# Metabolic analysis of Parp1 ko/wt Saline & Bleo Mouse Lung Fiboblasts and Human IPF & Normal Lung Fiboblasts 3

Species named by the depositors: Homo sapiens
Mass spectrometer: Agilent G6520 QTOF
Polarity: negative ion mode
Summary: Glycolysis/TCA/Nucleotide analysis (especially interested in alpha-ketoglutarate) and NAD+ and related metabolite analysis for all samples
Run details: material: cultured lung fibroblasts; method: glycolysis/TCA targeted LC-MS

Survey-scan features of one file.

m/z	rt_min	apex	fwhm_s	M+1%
223.022	12.79	2.9e3	24	-
247.041	12.89	1.6e3	29	-
246.981	13.09	1.5e3	30	-
223.024	13.13	2.0e3	33	-
152.938	13.16	2.2e3	118	-
195.049	13.28	1.4e3	28	-
94.924	13.32	1.4e3	87	-
134.895	13.42	1.3e3	104	-
984.002	13.71	1.3e3	19	-
256.233	14.14	1.5e3	14	-
210.931	14.34	1.8e3	51	-
286.911	14.39	3.1e3	58	-
983.996	14.40	1.4e3	18	-
208.934	14.44	4.2e3	49	17
249.034	14.44	1.7e3	7	-
232.924	14.49	5.3e3	58	-
288.908	14.55	1.7e3	52	-
247.040	14.58	5.6e3	25	11
325.018	14.58	1.7e3	9	-
249.032	14.62	2.3e3	25	-
778.017	14.70	2.3e3	28	-
684.080	14.75	3.7e3	22	30
662.099	14.78	5.8e4	19	-
720.058	14.78	1.9e4	22	27
664.104	14.78	3.8e3	18	-
540.052	14.80	1.6e5	19	19
562.033	14.80	1.1e4	20	20
576.028	14.80	1.0e4	20	-
578.025	14.80	4.5e3	18	-
698.075	14.80	3.9e3	34	31
619.991	14.80	2.3e3	24	-
598.010	14.80	1.8e3	27	23
662.600	14.82	1.7e3	12	-
663.102	14.83	1.5e4	19	-
993.650	14.83	4.8e3	12	79
780.020	14.85	2.9e3	37	-
577.032	14.85	2.1e3	20	-
700.074	14.85	1.8e3	33	33
249.032	15.07	2.0e3	17	-
249.035	15.18	2.3e3	22	-
807.989	15.21	1.5e3	475	-
261.056	15.25	1.4e3	81	-
256.236	15.38	1.7e3	130	-
249.033	15.69	2.0e3	32	-
128.034	15.78	1.7e3	288	-
234.920	15.78	1.4e3	20	-
134.891	15.79	1.3e3	6	-
249.032	16.04	1.6e3	7	-
258.923	16.04	1.4e3	9	-
364.887	16.19	1.4e3	56	-
292.891	16.23	1.4e3	48	-
232.924	16.24	9.5e3	101	-
210.931	16.32	3.8e3	105	-
286.911	16.34	5.9e3	106	-
207.067	16.34	2.5e3	13	-
258.920	16.34	1.7e3	68	-
234.922	16.46	1.7e3	82	-
233.923	16.49	1.8e3	62	-
208.934	16.57	7.8e3	113	-
233.924	16.64	1.8e3	21	-
134.894	16.77	1.6e3	72	-
984.008	16.77	1.3e3	36	-
154.946	16.79	3.2e3	102	-
288.908	16.82	3.1e3	102	-
336.896	16.84	1.5e3	56	-
312.906	16.86	1.5e3	73	-
194.906	16.92	2.1e3	40	-
173.007	17.00	6.8e3	11	-
154.995	17.04	1.5e3	22	-
138.999	17.09	1.8e3	9	-
117.018	17.14	3.7e4	16	6
73.029	17.14	4.5e3	16	-
115.003	17.15	2.5e4	16	7
236.987	17.15	7.0e3	31	17
572.077	17.15	4.5e3	16	22
133.013	17.17	1.2e5	17	4
308.991	17.17	4.8e3	10	19
235.990	17.17	1.8e3	22	-
275.020	17.19	1.6e4	11	11
274.024	17.19	3.8e3	12	-
71.013	17.20	4.7e3	19	-
314.964	17.20	4.6e3	18	19
386.967	17.20	4.2e3	8	22
385.005	17.22	2.0e3	6	-
313.968	17.22	1.3e3	13	-
286.971	17.24	2.7e3	14	-
363.030	17.25	5.2e3	11	15
542.067	17.27	1.7e4	14	20
138.980	17.27	5.6e3	15	-
371.017	17.27	3.6e3	11	13
286.968	17.27	3.0e3	7	-
712.136	17.27	2.4e3	15	29
229.011	17.29	6.2e4	13	6
459.029	17.29	1.4e4	10	15
696.139	17.29	4.7e3	15	31
173.005	17.29	2.3e3	16	-
429.021	17.29	1.3e3	11	-
96.969	17.30	1.5e4	19	-
448.994	17.30	2.8e3	10	21
495.059	17.30	2.5e3	12	-
